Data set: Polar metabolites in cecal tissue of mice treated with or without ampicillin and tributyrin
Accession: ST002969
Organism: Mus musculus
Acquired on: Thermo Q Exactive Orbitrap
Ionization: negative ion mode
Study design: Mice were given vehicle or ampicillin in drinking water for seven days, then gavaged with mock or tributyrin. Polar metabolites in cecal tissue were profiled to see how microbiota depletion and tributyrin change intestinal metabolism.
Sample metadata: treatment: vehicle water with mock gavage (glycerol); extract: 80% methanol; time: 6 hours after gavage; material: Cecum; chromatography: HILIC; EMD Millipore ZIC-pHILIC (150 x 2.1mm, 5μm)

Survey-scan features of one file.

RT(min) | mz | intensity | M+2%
0.10 | 121.052 | 3.0e5 | -
0.10 | 120.057 | 2.6e5 | -
0.10 | 133.052 | 2.4e5 | -
0.10 | 66.010 | 2.3e5 | -
0.10 | 159.068 | 2.0e5 | -
0.10 | 136.052 | 1.9e5 | -
0.10 | 131.036 | 1.8e5 | -
0.10 | 118.041 | 1.7e5 | -
0.10 | 134.072 | 1.2e5 | -
0.10 | 173.083 | 8.9e4 | -
0.10 | 146.072 | 7.3e4 | -
0.10 | 177.078 | 7.0e4 | -
0.10 | 175.063 | 6.6e4 | -
0.10 | 84.020 | 6.4e4 | -
0.10 | 135.068 | 6.3e4 | -
0.10 | 116.026 | 6.2e4 | -
0.10 | 97.005 | 3.7e4 | -
0.10 | 164.047 | 3.0e4 | -
0.14 | 69.009 | 7.5e4 | -
0.20 | 60.977 | 1.8e5 | -
0.27 | 61.009 | 1.8e5 | -
0.27 | 93.010 | 6.0e4 | -
0.30 | 338.197 | 2.8e4 | -
0.37 | 72.977 | 1.8e5 | -
0.40 | 61.009 | 1.5e5 | -
0.40 | 61.024 | 3.8e4 | -
0.47 | 72.980 | 1.8e5 | -
0.50 | 93.009 | 5.8e4 | -
0.57 | 127.051 | 3.8e4 | -
0.57 | 139.051 | 3.3e4 | -
0.60 | 82.030 | 3.0e5 | -
0.60 | 133.052 | 2.7e5 | -
0.60 | 130.041 | 2.6e5 | -
0.60 | 147.068 | 2.6e5 | -
0.60 | 134.036 | 2.3e5 | -
0.60 | 136.052 | 2.3e5 | -
0.60 | 118.041 | 2.3e5 | -
0.60 | 124.052 | 2.1e5 | -
0.60 | 131.036 | 2.1e5 | -
0.60 | 171.068 | 1.9e5 | -
0.60 | 159.068 | 1.9e5 | -
0.60 | 157.052 | 1.8e5 | -
0.60 | 163.063 | 1.7e5 | -
0.60 | 69.009 | 1.7e5 | -
0.60 | 148.052 | 1.7e5 | -
0.60 | 105.046 | 1.7e5 | -
0.60 | 186.078 | 1.6e5 | -
0.60 | 61.008 | 1.6e5 | -
0.60 | 150.067 | 1.5e5 | -
0.60 | 95.025 | 1.5e5 | -
0.60 | 108.057 | 1.5e5 | -
0.60 | 122.036 | 1.4e5 | -
0.60 | 134.072 | 1.4e5 | -
0.60 | 172.063 | 1.3e5 | -
0.60 | 81.046 | 1.2e5 | -
0.60 | 146.072 | 1.1e5 | -
0.60 | 84.020 | 1.0e5 | -
0.60 | 144.057 | 1.0e5 | -
0.60 | 67.030 | 1.0e5 | -
0.60 | 149.047 | 9.9e4 | -
0.60 | 173.083 | 9.5e4 | -
0.60 | 161.083 | 8.7e4 | -
0.60 | 135.068 | 8.5e4 | -
0.60 | 175.062 | 8.3e4 | -
0.60 | 162.079 | 7.9e4 | -
0.60 | 104.026 | 7.9e4 | -
0.60 | 116.025 | 7.6e4 | -
0.60 | 162.067 | 7.5e4 | -
0.60 | 177.078 | 7.2e4 | -
0.60 | 198.079 | 7.1e4 | -
0.60 | 121.041 | 6.9e4 | -
0.60 | 97.041 | 6.2e4 | -
0.60 | 123.020 | 6.1e4 | -
0.60 | 174.078 | 5.8e4 | -
0.60 | 119.061 | 5.7e4 | -
0.60 | 213.089 | 5.1e4 | -
0.60 | 189.078 | 4.8e4 | -
0.60 | 202.073 | 4.7e4 | -
0.60 | 135.056 | 4.1e4 | -
0.60 | 173.047 | 4.0e4 | -
0.60 | 191.057 | 3.9e4 | -
0.60 | 94.030 | 3.9e4 | -
0.60 | 158.072 | 3.9e4 | -
0.60 | 113.036 | 3.8e4 | -
0.60 | 166.062 | 3.6e4 | -
0.60 | 140.047 | 3.6e4 | -
0.60 | 160.052 | 3.3e4 | -
0.60 | 146.036 | 3.3e4 | -
0.60 | 187.062 | 3.0e4 | -
0.60 | 109.004 | 3.0e4 | -
0.63 | 60.931 | 5.6e4 | -
0.67 | 61.009 | 1.4e5 | -
0.67 | 116.934 | 6.1e4 | -
0.67 | 142.051 | 2.9e4 | -
0.67 | 165.019 | 2.8e4 | -
0.70 | 130.051 | 3.0e4 | -
0.73 | 72.982 | 1.6e5 | -
0.73 | 171.103 | 3.6e4 | -
0.73 | 124.040 | 3.2e4 | -
0.76 | 273.073 | 5.0e4 | -
0.76 | 92.007 | 3.6e4 | -
0.76 | 195.906 | 3.2e4 | -
0.80 | 61.008 | 1.6e5 | -
0.80 | 147.030 | 2.8e4 | -
0.83 | 72.984 | 1.7e5 | -
0.83 | 61.024 | 4.1e4 | -
0.83 | 61.054 | 3.8e4 | -
0.86 | 128.010 | 2.3e5 | -
0.90 | 186.078 | 1.2e5 | -
0.90 | 144.057 | 8.4e4 | -
0.90 | 93.009 | 6.4e4 | -
0.90 | 107.038 | 5.2e4 | -
0.90 | 162.067 | 4.8e4 | -
0.90 | 119.061 | 4.8e4 | -
0.90 | 137.083 | 4.6e4 | -
0.90 | 108.040 | 4.2e4 | -
0.90 | 198.078 | 4.2e4 | -
0.90 | 177.078 | 4.1e4 | -
0.90 | 146.036 | 3.8e4 | -
0.90 | 164.047 | 3.7e4 | -
0.90 | 94.041 | 3.7e4 | -
0.90 | 133.041 | 2.8e4 | -
0.90 | 198.954 | 2.8e4 | -
0.93 | 102.056 | 2.4e5 | -
0.93 | 72.985 | 1.3e5 | -
0.93 | 141.019 | 2.8e4 | -
0.96 | 117.056 | 3.0e4 | -
0.96 | 61.006 | 2.9e4 | -
1.00 | 60.977 | 1.7e5 | -
1.03 | 151.040 | 4.2e4 | -
1.06 | 61.008 | 1.5e5 | -
1.06 | 121.030 | 1.3e5 | -
1.06 | 146.036 | 2.9e4 | -
1.09 | 60.931 | 5.5e4 | -
1.13 | 60.962 | 3.8e4 | -
1.13 | 100.965 | 3.0e4 | -
1.16 | 66.010 | 1.4e5 | -
1.16 | 69.009 | 1.1e5 | -
1.16 | 84.991 | 7.9e4 | -
1.16 | 93.009 | 7.4e4 | -
1.16 | 67.030 | 5.6e4 | -
1.16 | 84.020 | 4.9e4 | -
1.16 | 162.067 | 3.6e4 | -
1.16 | 92.007 | 3.0e4 | -
1.19 | 97.005 | 2.9e4 | -
1.23 | 121.030 | 1.0e5 | -
1.26 | 61.008 | 1.4e5 | -
1.29 | 60.977 | 1.7e5 | -
1.29 | 72.988 | 1.7e5 | -
1.29 | 135.945 | 1.3e5 | -
1.29 | 76.970 | 4.1e4 | -
1.29 | 143.035 | 3.0e4 | -
1.33 | 61.008 | 1.0e5 | -
1.33 | 106.986 | 3.2e4 | -
1.33 | 206.082 | 2.8e4 | -
1.39 | 61.009 | 1.6e5 | -
1.39 | 60.978 | 1.4e5 | -
1.42 | 120.057 | 2.9e5 | -
1.42 | 121.052 | 2.5e5 | -
1.42 | 133.052 | 2.5e5 | -
1.42 | 131.036 | 2.3e5 | -
1.42 | 130.041 | 2.0e5 | -
1.42 | 159.068 | 2.0e5 | -
1.42 | 157.052 | 1.9e5 | -
1.42 | 148.052 | 1.9e5 | -
1.42 | 147.068 | 1.7e5 | -
1.42 | 171.068 | 1.7e5 | -
1.42 | 150.067 | 1.7e5 | -
1.42 | 186.079 | 1.6e5 | -
1.42 | 163.063 | 1.6e5 | -
1.42 | 105.046 | 1.4e5 | -
1.42 | 122.036 | 1.3e5 | -
1.42 | 96.057 | 1.3e5 | -
1.42 | 108.057 | 1.2e5 | -
1.42 | 172.063 | 1.1e5 | -
1.42 | 134.072 | 1.0e5 | -
1.42 | 146.072 | 9.9e4 | -
1.42 | 173.083 | 9.7e4 | -
1.42 | 175.063 | 8.4e4 | -
1.42 | 144.057 | 8.1e4 | -
1.42 | 149.047 | 7.4e4 | -
1.42 | 161.083 | 7.1e4 | -
1.42 | 198.079 | 7.0e4 | -
1.42 | 185.083 | 5.9e4 | -
1.42 | 116.026 | 5.9e4 | -
1.42 | 189.078 | 5.8e4 | -
1.42 | 104.026 | 5.1e4 | -
1.42 | 188.094 | 4.5e4 | -
1.42 | 94.041 | 4.5e4 | -
1.42 | 97.005 | 4.4e4 | -
1.42 | 225.089 | 4.3e4 | -
1.42 | 200.094 | 4.2e4 | -
1.42 | 119.036 | 4.2e4 | -
1.42 | 173.047 | 4.1e4 | -
1.42 | 117.020 | 3.9e4 | -
1.42 | 101.036 | 3.6e4 | -
1.42 | 141.019 | 3.5e4 | -
1.42 | 164.083 | 3.3e4 | -
1.42 | 140.047 | 3.2e4 | -
1.42 | 147.031 | 2.9e4 | -
1.46 | 119.061 | 5.6e4 | -
1.46 | 146.036 | 4.4e4 | -
1.46 | 67.030 | 3.9e4 | -
1.46 | 113.036 | 3.6e4 | -
1.49 | 60.962 | 3.4e4 | -
1.49 | 103.040 | 3.0e4 | -
1.52 | 106.986 | 3.0e4 | -
1.56 | 60.977 | 1.5e5 | -
1.56 | 114.936 | 1.1e5 | -
1.56 | 165.019 | 3.0e4 | -
1.59 | 72.991 | 1.1e5 | -
1.62 | 99.020 | 2.6e5 | -
1.62 | 130.041 | 2.3e5 | -
1.62 | 131.036 | 1.9e5 | -
1.62 | 159.068 | 1.8e5 | -
1.62 | 122.036 | 1.7e5 | -
1.62 | 61.008 | 1.5e5 | -
1.62 | 108.020 | 1.4e5 | -
1.62 | 171.068 | 1.3e5 | -
1.62 | 93.010 | 9.3e4 | -
1.62 | 135.068 | 8.0e4 | -
1.62 | 97.041 | 7.8e4 | -
1.62 | 172.063 | 6.9e4 | -
1.62 | 116.025 | 6.4e4 | -
1.62 | 146.036 | 5.7e4 | -
1.62 | 121.041 | 5.4e4 | -
1.62 | 123.020 | 4.8e4 | -
1.62 | 187.062 | 3.7e4 | -
1.62 | 208.073 | 3.1e4 | -
1.62 | 72.009 | 3.0e4 | -
1.65 | 135.051 | 3.0e4 | -
1.65 | 127.015 | 2.8e4 | -
1.72 | 60.962 | 3.5e4 | -
1.75 | 60.931 | 4.7e4 | -
1.75 | 105.961 | 3.6e4 | -
1.75 | 85.004 | 3.4e4 | -
1.75 | 76.970 | 3.2e4 | -
1.75 | 165.019 | 2.9e4 | -
1.79 | 68.014 | 2.8e5 | -
1.79 | 120.057 | 2.5e5 | -
1.79 | 121.052 | 2.2e5 | -
1.79 | 133.052 | 1.9e5 | -
1.79 | 107.025 | 1.9e5 | -
1.79 | 118.041 | 1.8e5 | -
1.79 | 124.052 | 1.7e5 | -
1.79 | 131.037 | 1.7e5 | -
1.79 | 159.068 | 1.5e5 | -
1.79 | 66.010 | 1.5e5 | -
1.79 | 138.067 | 1.4e5 | -
1.79 | 157.052 | 1.3e5 | -
1.79 | 173.083 | 1.2e5 | -
1.79 | 81.046 | 1.1e5 | -
1.79 | 69.009 | 1.1e5 | -
1.79 | 163.063 | 1.1e5 | -
1.79 | 134.073 | 1.0e5 | -
1.79 | 186.078 | 9.9e4 | -
1.79 | 84.029 | 8.4e4 | -
1.79 | 149.047 | 8.0e4 | -
1.79 | 144.057 | 7.5e4 | -
1.79 | 93.009 | 7.5e4 | -
1.79 | 94.005 | 6.4e4 | -
1.79 | 161.083 | 6.0e4 | -
1.79 | 172.063 | 5.8e4 | -
1.79 | 84.020 | 5.6e4 | -
1.79 | 146.072 | 5.2e4 | -
1.79 | 173.047 | 5.1e4 | -
1.79 | 67.030 | 5.1e4 | -
1.79 | 116.026 | 5.0e4 | -
1.79 | 174.079 | 4.8e4 | -
1.79 | 162.079 | 4.8e4 | -
1.79 | 198.079 | 4.6e4 | -
1.79 | 115.015 | 4.4e4 | -
1.79 | 101.036 | 4.3e4 | -
1.79 | 150.031 | 4.3e4 | -
1.79 | 104.026 | 4.2e4 | -
1.79 | 119.025 | 4.1e4 | -
1.79 | 152.047 | 4.0e4 | -
1.79 | 140.047 | 3.9e4 | -
1.79 | 166.062 | 3.8e4 | -
1.79 | 120.020 | 3.8e4 | -
1.79 | 191.057 | 3.7e4 | -
1.79 | 97.005 | 3.7e4 | -
1.79 | 164.047 | 3.6e4 | -
1.79 | 100.041 | 3.6e4 | -
1.79 | 119.062 | 3.5e4 | -
1.79 | 200.094 | 3.5e4 | -
1.79 | 139.051 | 3.4e4 | -
1.79 | 94.041 | 3.0e4 | -
1.79 | 136.892 | 3.0e4 | -
1.79 | 160.052 | 2.9e4 | -
1.82 | 61.009 | 1.6e5 | -
1.82 | 138.020 | 3.8e4 | -
1.82 | 61.024 | 3.2e4 | -
1.82 | 242.176 | 3.0e4 | -
1.85 | 111.009 | 5.0e4 | -
1.85 | 235.121 | 3.5e4 | -
1.85 | 748.497 | 8.9e4 | -
1.85 | 822.568 | 7.2e4 | -
1.85 | 733.519 | 4.7e4 | -
1.88 | 217.033 | 3.7e4 | -
1.89 | 776.525 | 1.7e5 | -
1.89 | 755.524 | 1.7e5 | -
1.89 | 801.508 | 1.2e5 | -
1.89 | 796.552 | 9.7e4 | -
1.89 | 713.514 | 8.2e4 | -
1.89 | 687.497 | 8.2e4 | -
1.89 | 737.553 | 7.3e4 | -
1.89 | 816.552 | 5.9e4 | -
1.89 | 705.494 | 5.8e4 | -
1.91 | 421.227 | 1.8e5 | -
1.91 | 144.992 | 4.6e4 | -
1.91 | 300.939 | 4.1e4 | -
1.92 | 770.536 | 2.8e5 | -
1.92 | 721.482 | 2.2e5 | -
1.92 | 527.305 | 2.1e5 | -
1.92 | 847.548 | 1.9e5 | -
1.92 | 805.620 | 1.7e5 | -
1.92 | 449.273 | 1.6e5 | -
1.92 | 765.588 | 1.6e5 | -
1.92 | 806.538 | 1.6e5 | -
1.92 | 777.507 | 1.5e5 | -
1.92 | 778.541 | 1.4e5 | -
1.92 | 792.520 | 1.4e5 | -
1.92 | 782.535 | 1.4e5 | -
1.92 | 763.492 | 1.3e5 | -
1.92 | 715.492 | 1.2e5 | -
1.92 | 766.503 | 1.2e5 | -
1.92 | 742.505 | 1.2e5 | -
1.92 | 780.520 | 1.2e5 | -
1.92 | 809.553 | 1.1e5 | -
1.92 | 707.504 | 1.0e5 | -
1.92 | 698.486 | 1.0e5 | -
1.92 | 791.603 | 9.8e4 | -
1.92 | 790.505 | 9.5e4 | -
1.92 | 787.611 | 9.1e4 | -
1.92 | 713.548 | 8.6e4 | -
1.92 | 832.551 | 8.3e4 | -
1.92 | 864.610 | 8.0e4 | -
1.92 | 757.539 | 7.6e4 | -
1.92 | 709.519 | 7.4e4 | -
1.92 | 671.467 | 7.3e4 | -
1.92 | 507.370 | 7.1e4 | -
1.92 | 715.527 | 6.4e4 | -
1.92 | 753.508 | 6.1e4 | -
1.92 | 753.584 | 5.2e4 | -
1.94 | 367.231 | 4.4e4 | -
1.95 | 779.604 | 3.0e5 | -
1.95 | 763.609 | 3.0e5 | -
1.95 | 777.589 | 2.7e5 | -
1.95 | 793.584 | 2.7e5 | -
1.95 | 735.579 | 1.3e5 | -
1.95 | 768.521 | 1.3e5 | -
1.95 | 761.594 | 1.2e5 | -
1.95 | 803.605 | 1.1e5 | -
1.95 | 789.624 | 1.0e5 | -
1.95 | 835.595 | 9.8e4 | -
1.95 | 749.594 | 8.2e4 | -
1.95 | 849.611 | 7.5e4 | -
1.95 | 821.615 | 7.3e4 | -
1.95 | 789.589 | 7.2e4 | -
1.95 | 833.616 | 7.1e4 | -
1.95 | 781.584 | 5.9e4 | -
1.97 | 307.195 | 2.4e5 | -
1.97 | 95.952 | 1.5e5 | -
1.97 | 383.353 | 5.7e4 | -
1.97 | 225.228 | 5.1e4 | -
1.98 | 709.562 | 1.4e5 | -
1.98 | 795.599 | 1.3e5 | -
1.98 | 485.280 | 1.3e5 | -
1.98 | 496.318 | 1.3e5 | -
1.98 | 653.464 | 1.2e5 | -
1.98 | 763.572 | 1.1e5 | -
1.98 | 751.572 | 9.8e4 | -
1.98 | 493.264 | 9.3e4 | -
1.98 | 451.453 | 9.2e4 | -
1.98 | 807.599 | 8.9e4 | -
2.00 | 115.077 | 9.7e4 | -
2.00 | 381.337 | 8.4e4 | -
2.00 | 239.067 | 4.5e4 | -
2.00 | 103.040 | 2.9e4 | -
2.01 | 827.476 | 2.2e5 | -
2.01 | 439.380 | 1.3e5 | -
2.01 | 453.395 | 1.0e5 | -
2.01 | 493.499 | 9.1e4 | -
2.01 | 477.269 | 5.7e4 | -
2.03 | 120.057 | 2.6e5 | -
2.03 | 91.022 | 2.3e5 | -
2.03 | 250.145 | 1.9e5 | -
2.03 | 118.041 | 1.9e5 | -
2.03 | 130.041 | 1.8e5 | -
2.03 | 136.052 | 1.7e5 | -
2.03 | 124.052 | 1.7e5 | -
2.03 | 150.067 | 1.6e5 | -
2.03 | 123.056 | 1.6e5 | -
2.03 | 265.290 | 1.5e5 | -
2.03 | 105.046 | 1.4e5 | -
2.03 | 86.025 | 1.3e5 | -
2.03 | 59.985 | 1.2e5 | -
2.03 | 315.137 | 1.2e5 | -
2.03 | 108.057 | 1.0e5 | -
